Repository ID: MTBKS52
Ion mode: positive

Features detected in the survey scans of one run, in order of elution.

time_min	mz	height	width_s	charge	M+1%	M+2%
14.27	728.507	1.4e1	4	-	-	-
14.27	575.417	1.2e1	6	-	-	-
14.28	115.967	3.1e1	19	-	-	-
14.28	578.563	1.2e1	3	-	-	-
14.30	581.396	3.3e1	4	-	-	-
14.30	673.423	2.2e1	4	-	-	-
14.30	117.965	1.6e1	4	-	-	-
14.30	604.573	1.0e1	6	-	-	-
14.31	615.399	5.4e1	4	-	-	-
14.31	573.399	3.6e1	3	-	-	-
14.31	365.247	1.8e1	3	-	-	-
14.31	158.970	1.4e1	6	-	-	-
14.31	660.656	9.1e0	5	-	-	-
14.32	634.420	4.8e1	4	1	35	-
14.32	142.992	1.9e1	3	-	-	-
14.32	615.412	5.1e1	5	-	-	-
14.32	299.203	1.2e1	3	-	-	-
14.33	141.987	4.2e1	13	-	-	-
14.33	113.964	1.2e1	3	-	-	-
14.33	790.601	9.1e0	5	-	-	-
14.34	570.465	1.1e1	4	-	-	-
14.35	140.999	4.8e1	9	-	-	-
14.36	241.889	1.9e1	7	-	-	-
14.37	223.993	2.5e1	3	-	-	-
14.37	110.017	1.7e1	3	-	-	-
14.38	311.259	9.1e0	3	-	-	-
14.38	560.511	9.1e0	4	-	-	-
14.39	522.499	1.0e1	5	-	-	-
14.40	101.075	2.2e1	8	-	-	-
14.40	457.353	1.1e1	3	-	-	-
14.40	438.387	1.0e1	5	-	-	-
14.41	490.448	1.4e1	4	-	-	-
14.41	144.988	1.3e1	6	-	-	-
14.42	101.009	1.4e1	6	-	-	-
14.43	101.071	2.5e1	7	-	-	-
14.43	117.962	1.2e1	6	-	-	-
14.43	138.979	1.1e1	4	-	-	-
14.43	215.887	9.1e0	5	-	-	-
14.44	186.982	3.5e1	11	-	-	-
14.44	447.257	2.8e1	3	-	-	-
14.44	223.998	2.0e1	5	-	-	-
14.44	487.361	1.3e1	4	-	-	-
14.44	113.970	1.2e1	3	-	-	-
14.45	245.889	2.2e1	4	-	-	-
14.45	114.019	1.1e1	6	-	-	-
14.45	101.013	1.0e1	5	-	-	-
14.45	539.199	1.0e1	4	-	-	-
14.46	580.583	1.4e1	7	-	-	-
14.46	443.338	1.1e1	3	-	-	-
14.46	576.563	9.1e0	4	-	-	-
14.46	246.884	8.1e0	5	-	-	-
14.47	244.888	1.3e1	3	-	-	-
14.47	448.254	9.1e0	3	-	-	-
14.48	468.451	1.1e1	6	-	-	-
14.49	284.913	2.6e1	10	-	-	-
14.49	110.020	2.0e1	13	-	-	-
14.49	538.540	1.4e1	4	-	-	-
14.49	241.891	1.5e1	5	-	-	-
14.50	553.553	1.2e1	2	-	-	-
14.51	182.965	3.1e1	7	-	-	-
14.51	142.998	2.0e1	5	-	-	-
14.52	145.957	2.6e1	6	-	-	-
14.52	578.561	1.6e1	5	-	-	-
14.52	506.476	1.5e1	5	-	-	-
14.53	604.595	1.5e1	6	-	-	-
14.53	608.603	1.3e1	6	-	-	-
14.53	182.195	1.3e1	7	-	-	-
14.53	101.008	1.3e1	3	-	-	-
14.53	338.340	1.0e1	11	-	-	-
14.54	167.994	8.1e0	4	-	-	-
14.56	223.994	2.6e1	11	-	-	-
14.56	101.011	1.2e1	4	-	-	-
14.57	284.915	2.7e1	5	-	-	-
14.57	145.962	2.3e1	10	-	-	-
14.57	138.980	1.3e1	8	-	-	-
14.58	839.518	1.5e1	6	-	-	-
14.58	586.530	9.0e0	4	-	-	-
14.58	149.027	8.8e0	3	-	-	-
14.59	522.503	1.4e1	6	-	-	-
14.59	466.443	1.4e1	7	-	-	-
14.59	613.225	1.3e1	4	-	-	-
14.59	313.909	9.1e0	5	-	-	-
14.60	140.998	4.7e1	11	-	-	-
14.60	142.996	2.2e1	4	-	-	-
14.60	144.989	1.8e1	5	-	-	-
14.60	241.890	1.3e1	3	-	-	-
14.61	505.254	2.8e1	6	-	-	-
14.61	115.968	2.6e1	14	-	-	-
14.61	602.577	1.1e1	4	-	-	-
14.64	141.990	5.0e1	7	-	-	-
14.64	510.487	1.6e1	4	-	-	-
14.64	560.519	1.3e1	3	-	-	-
14.64	257.274	1.0e1	4	-	-	-
14.64	453.773	9.9e0	4	-	-	-
14.64	449.262	9.7e0	3	-	-	-
14.65	100.012	2.6e1	12	-	-	-
14.65	466.269	2.3e1	10	-	-	-
14.65	504.464	1.2e1	4	-	-	-
14.65	311.268	2.4e1	5	1	33	-
14.65	506.487	2.2e1	6	-	-	-
14.66	638.318	3.1e1	3	-	-	-
14.66	245.886	3.0e1	5	-	-	-
14.66	554.559	1.5e1	4	1	47	-
14.66	101.968	9.1e0	5	-	-	-
14.67	654.342	1.9e1	4	-	-	-
14.67	113.965	1.0e1	3	-	-	-
14.67	443.345	9.1e0	4	-	-	-
14.67	650.663	8.1e0	5	-	-	-
14.68	223.996	3.4e1	2	-	-	-
14.68	270.098	2.6e1	7	-	-	-
14.68	125.970	1.1e1	3	-	-	-
14.68	553.565	1.0e1	6	-	-	-
14.69	313.273	3.7e1	5	-	-	-
14.69	505.255	2.8e1	3	-	-	-
14.69	145.956	2.8e1	12	-	-	-
14.69	565.566	1.2e1	4	-	-	-
14.69	383.192	1.2e1	4	-	-	-
14.70	731.445	2.2e1	6	-	-	-
14.70	541.199	2.0e1	3	-	-	-
14.70	580.572	1.9e1	3	-	-	-
14.70	548.526	1.4e1	4	-	-	-
14.70	639.143	1.4e1	3	-	-	-
14.70	484.483	1.2e1	5	-	-	-
14.71	529.388	2.6e1	4	-	-	-
14.71	497.307	1.1e1	3	-	-	-
14.71	546.502	1.0e1	7	-	-	-
14.71	147.960	8.1e0	3	-	-	-
14.71	648.650	1.6e1	10	-	-	-
14.71	520.498	1.4e1	5	-	-	-
14.72	140.998	4.8e1	6	-	-	-
14.72	539.202	3.0e1	6	-	-	-
14.73	539.191	3.3e1	14	-	-	-
14.73	494.471	1.7e1	14	-	-	-
14.73	480.459	1.7e1	7	-	-	-
14.73	636.640	1.5e1	3	-	-	-
14.73	138.979	1.3e1	5	-	-	-
14.73	617.593	8.1e0	4	-	-	-
14.74	554.569	1.4e1	8	-	-	-
14.74	244.887	1.2e1	3	-	-	-
14.74	732.459	1.1e1	5	-	-	-
14.75	542.206	1.2e1	3	-	-	-
14.76	284.918	2.8e1	7	-	-	-
14.76	142.995	2.4e1	6	-	-	-
14.76	467.277	1.4e1	3	-	-	-
14.76	523.492	8.3e0	4	-	-	-
14.76	141.001	4.2e1	8	-	-	-
14.76	576.538	2.2e1	8	-	-	-
14.76	618.598	1.4e1	7	-	-	-
14.76	101.011	1.1e1	6	-	-	-
14.76	468.468	1.0e1	3	-	-	-
14.77	566.567	1.5e1	3	-	-	-
14.78	726.472	2.1e1	6	-	-	-
14.78	673.433	1.6e1	5	-	-	-
14.79	534.512	2.0e1	6	-	-	-
14.79	144.987	1.9e1	5	-	-	-
14.79	630.604	1.6e1	3	-	-	-
14.79	624.636	1.1e1	4	-	-	-
14.79	509.499	9.1e0	3	-	-	-
14.80	540.558	1.3e1	6	-	-	-
14.81	314.283	1.6e1	5	-	-	-
14.82	494.482	2.4e1	3	-	-	-
14.82	538.539	2.0e1	8	-	-	-
14.82	608.611	1.9e1	7	-	-	-
14.82	454.436	1.1e1	5	-	-	-
14.82	581.573	9.1e0	3	-	-	-
14.82	510.505	1.8e1	10	-	-	-
14.82	731.431	1.4e1	2	-	-	-
14.83	466.264	1.5e1	4	-	-	-
14.83	156.994	1.1e1	6	-	-	-
14.83	927.238	1.1e1	9	-	-	-
14.84	548.517	2.5e1	5	-	-	-
14.84	622.630	2.0e1	9	-	-	-
14.84	535.515	1.0e1	8	-	-	-
14.85	578.571	2.3e1	5	-	-	-
14.85	314.277	1.9e1	3	-	-	-
14.85	561.504	9.1e0	5	-	-	-
14.86	580.578	2.1e1	5	-	-	-
14.86	620.603	1.8e1	9	-	-	-
14.86	158.964	1.6e1	5	-	-	-
14.86	591.560	1.5e1	4	-	-	-
14.87	534.509	1.7e1	6	-	-	-
14.87	539.538	1.1e1	4	-	-	-
14.87	927.253	1.1e1	5	-	-	-
14.87	113.967	1.1e1	5	-	-	-
14.87	282.287	4.8e1	3	-	-	-
14.87	507.282	3.0e1	3	-	-	-
14.87	548.527	2.1e1	7	-	-	-
14.87	524.524	1.4e1	4	-	-	-
14.87	635.643	1.0e1	6	-	-	-
14.87	616.590	1.0e1	3	-	-	-
14.88	101.072	3.3e1	21	-	-	-
14.88	606.602	2.2e1	9	-	-	-
14.88	524.513	1.8e1	4	-	-	-
14.88	101.009	1.3e1	5	-	-	-
14.88	582.593	1.3e1	8	-	-	-
14.88	492.469	1.1e1	7	-	-	-
14.89	588.552	1.6e1	12	-	-	-
14.89	624.660	1.4e1	4	-	-	-
14.89	579.569	1.1e1	6	-	-	-
14.90	245.890	5.0e1	7	-	-	-
14.90	590.569	1.8e1	7	-	-	-
14.90	554.562	1.7e1	7	-	-	-
14.91	186.983	4.3e1	17	-	-	-
14.91	241.886	2.7e1	11	-	-	-
14.91	481.442	1.0e1	4	-	-	-
14.91	702.684	1.0e1	4	-	-	-
14.92	541.213	3.9e1	9	-	-	-
14.92	578.558	1.8e1	4	-	-	-
14.92	576.552	1.7e1	5	-	-	-
14.92	542.462	1.5e1	2	-	-	-
14.92	631.604	1.3e1	5	-	-	-
14.92	478.435	1.1e1	10	-	-	-
14.93	492.463	1.8e1	8	-	-	-
14.93	540.533	1.8e1	4	-	-	-
14.93	639.134	1.5e1	5	-	-	-
14.93	183.965	1.1e1	5	-	-	-
14.93	593.593	1.0e1	4	-	-	-
14.93	560.522	2.2e1	5	-	-	-
14.93	453.774	1.2e1	5	-	-	-
14.93	615.578	9.1e0	6	-	-	-
14.94	114.016	1.7e1	9	-	-	-
14.94	154.973	1.1e1	5	-	-	-
14.94	542.573	9.9e0	4	-	-	-
14.94	224.990	8.6e0	4	-	-	-
14.95	113.018	4.9e1	18	-	-	-
14.95	550.538	2.1e1	9	-	-	-
14.95	543.195	1.6e1	4	-	-	-
14.95	508.283	1.5e1	3	-	-	-
14.95	626.656	1.1e1	7	-	-	-
14.96	506.473	2.4e1	10	-	-	-
14.96	550.530	2.2e1	6	-	-	-
14.96	182.191	1.5e1	5	-	-	-
14.96	623.657	1.0e1	4	-	-	-
14.97	634.642	2.2e1	4	-	-	-
14.97	605.578	1.3e1	5	-	-	-
14.98	526.533	2.9e1	4	-	-	-
14.98	564.543	2.6e1	4	-	-	-
14.98	616.590	2.3e1	5	-	-	-
14.98	494.466	2.2e1	5	-	-	-
14.98	568.583	2.2e1	10	-	-	-
14.98	596.617	1.7e1	7	-	-	-
14.98	644.603	1.5e1	5	-	-	-
14.98	549.532	1.3e1	7	-	-	-
14.98	137.967	1.1e1	7	-	-	-
14.98	570.585	9.5e0	5	-	-	-
14.98	467.284	3.2e1	5	-	-	-
14.98	578.570	2.0e1	4	-	-	-
14.98	648.650	1.9e1	6	-	-	-
14.98	539.190	1.6e1	2	-	-	-
14.98	101.967	1.3e1	3	-	-	-
14.98	715.195	1.3e1	5	-	-	-
14.98	456.467	1.1e1	8	-	-	-
14.98	124.962	8.9e0	5	-	-	-
14.99	524.515	2.6e1	6	-	-	-
14.99	337.165	1.9e1	3	-	-	-
14.99	603.569	1.1e1	8	-	-	-
15.00	223.989	3.3e1	4	-	-	-
15.00	588.539	2.0e1	4	-	-	-
15.00	580.204	1.8e1	5	-	-	-
15.01	637.635	1.8e1	7	-	-	-
15.01	291.618	1.1e1	6	-	-	-
15.01	451.780	9.1e0	5	-	-	-
15.02	302.982	3.1e1	6	-	-	-
15.02	590.567	1.8e1	5	-	-	-
15.02	645.609	1.6e1	3	-	-	-
15.02	728.714	8.1e0	4	-	-	-
15.03	580.577	3.3e1	10	1	40	-
15.03	510.500	3.2e1	7	-	-	-
15.03	606.602	2.3e1	4	-	-	-
15.03	498.503	1.9e1	6	-	-	-
15.03	638.648	1.7e1	15	-	-	-
15.04	650.666	1.9e1	7	-	-	-
15.04	554.572	1.9e1	6	-	-	-
15.04	542.461	1.3e1	4	-	-	-
15.04	687.658	1.2e1	4	-	-	-
15.04	682.157	1.2e1	5	-	-	-
15.04	694.717	1.0e1	4	-	-	-
15.04	620.616	2.4e1	5	-	-	-
15.04	480.452	1.9e1	3	-	-	-
15.04	470.475	1.2e1	4	-	-	-
15.04	149.029	1.0e1	4	-	-	-
15.04	704.706	9.1e0	3	-	-	-
15.04	399.308	9.1e0	6	-	-	-
15.05	182.965	5.4e1	8	-	-	-
15.05	562.544	2.8e1	11	-	-	-
15.05	338.342	2.0e1	6	-	-	-
15.05	523.502	1.6e1	5	-	-	-
15.05	413.315	1.2e1	4	-	-	-
15.06	284.914	4.3e1	7	-	-	-
15.06	606.592	2.9e1	4	-	-	-
15.06	622.637	2.8e1	5	-	-	-
15.06	520.495	2.4e1	4	-	-	-
15.06	560.524	2.1e1	3	-	-	-
15.06	244.891	1.8e1	5	-	-	-
15.06	700.651	1.2e1	4	-	-	-
15.06	746.594	8.6e0	6	-	-	-
15.07	110.019	3.6e1	33	-	-	-
15.07	536.519	3.6e1	9	-	-	-
15.07	482.473	2.4e1	12	-	-	-
15.07	532.483	2.0e1	5	-	-	-
15.07	102.509	1.5e1	23	-	-	-
15.07	468.457	1.4e1	6	-	-	-
15.07	672.645	1.2e1	5	-	-	-
15.07	497.466	1.2e1	3	-	-	-
15.07	501.395	1.0e1	5	-	-	-
15.07	291.892	9.6e0	4	-	-	-
15.08	245.885	4.1e1	15	-	-	-
15.08	113.968	2.7e1	17	-	-	-
15.08	117.963	2.6e1	28	-	-	-
15.08	546.511	2.3e1	5	-	-	-
15.08	540.548	2.2e1	3	-	-	-
15.08	518.468	1.4e1	3	-	-	-
15.09	582.598	1.9e1	3	-	-	-
15.09	146.988	1.8e1	5	-	-	-
15.09	512.519	1.8e1	8	-	-	-
15.09	285.912	1.3e1	4	-	-	-
15.09	215.896	1.3e1	6	-	-	-
15.09	514.526	1.2e1	7	-	-	-
15.09	504.461	1.5e1	7	-	-	-
15.09	113.521	1.5e1	8	-	-	-
15.09	657.630	1.2e1	4	-	-	-
15.09	102.128	1.1e1	5	-	-	-
15.10	548.520	3.1e1	11	-	-	-
15.10	534.505	3.0e1	5	-	-	-
15.10	543.210	2.9e1	18	-	-	-
15.10	576.550	2.8e1	5	-	-	-
15.10	167.995	1.6e1	6	-	-	-
15.11	485.291	3.1e1	7	-	-	-
15.11	624.640	2.0e1	18	-	-	-
15.11	511.512	1.6e1	4	-	-	-
15.11	687.133	1.3e1	3	-	-	-
15.11	569.585	1.3e1	3	-	-	-
15.11	927.247	1.2e1	3	-	-	-
15.12	592.581	3.1e1	9	-	-	-
15.12	520.484	2.9e1	11	-	-	-
15.12	100.960	2.5e1	26	-	-	-
15.12	542.221	2.2e1	10	-	-	-
15.12	600.551	1.6e1	7	-	-	-
15.12	663.661	1.2e1	4	-	-	-
15.12	637.315	9.1e0	4	-	-	-
15.13	142.995	4.0e1	22	-	-	-
15.13	622.626	3.0e1	6	-	-	-
15.13	524.522	2.7e1	6	-	-	-
15.13	562.532	2.5e1	4	-	-	-
15.13	526.541	2.1e1	5	-	-	-
15.13	537.514	1.7e1	7	-	-	-
15.13	125.973	1.1e1	7	-	-	-
15.13	401.292	1.1e1	3	-	-	-
15.14	284.917	4.4e1	9	-	-	-
15.14	608.606	4.0e1	6	-	-	-
15.14	101.509	3.9e1	35	-	-	-
15.14	467.281	3.7e1	9	-	-	-
15.14	552.546	3.4e1	7	-	-	-
15.14	580.217	2.0e1	5	-	-	-
15.14	715.209	1.9e1	9	1	47	-
15.14	535.503	1.7e1	3	-	-	-
15.14	518.476	1.4e1	3	-	-	-
15.14	675.662	1.4e1	4	-	-	-
15.15	165.992	4.3e1	5	-	-	-
15.15	594.602	3.4e1	4	-	-	-
15.15	604.592	3.3e1	4	-	-	-
15.15	241.887	2.4e1	6	-	-	-
15.15	646.637	2.3e1	5	-	-	-
15.15	207.024	1.7e1	8	-	-	-
15.15	113.518	1.6e1	16	-	-	-
15.15	509.490	2.1e1	9	-	-	-
15.15	556.480	1.3e1	4	-	-	-
15.15	528.547	1.3e1	4	-	-	-
15.16	453.791	3.6e1	3	-	-	-
15.16	583.595	1.6e1	7	-	-	-
15.16	645.615	1.4e1	5	-	-	-
15.16	689.647	1.0e1	3	-	-	-
15.17	302.987	3.2e1	8	-	-	-
15.17	546.502	2.6e1	5	1	49	-
15.17	512.518	2.1e1	4	-	-	-
15.18	138.981	4.3e1	23	-	-	-
15.18	538.535	3.5e1	11	-	-	-
15.18	592.585	3.0e1	6	-	-	-
15.18	449.264	2.5e1	10	-	-	-
15.18	492.459	1.4e1	4	-	-	-
15.18	521.494	1.3e1	7	-	-	-
15.18	185.997	1.2e1	3	-	-	-
15.19	564.556	3.5e1	11	-	-	-
15.19	588.551	2.6e1	9	-	-	-
15.19	523.496	1.7e1	5	-	-	-
15.19	582.225	1.3e1	7	-	-	-
15.19	111.279	1.3e1	11	-	-	-
15.19	304.979	1.2e1	4	-	-	-
15.20	145.959	4.9e1	24	-	-	-
15.20	566.570	3.1e1	6	-	-	-
15.20	508.280	2.7e1	11	-	-	-
15.20	540.552	2.7e1	5	-	-	-
15.20	648.639	2.7e1	10	-	-	-
15.20	636.646	2.5e1	7	-	-	-
15.20	506.472	2.2e1	6	-	-	-
15.20	572.515	2.1e1	5	-	-	-
15.20	644.620	1.8e1	10	-	-	-
15.20	633.611	1.8e1	13	-	-	-
15.20	544.495	1.4e1	6	-	-	-
15.20	553.561	1.3e1	4	-	-	-
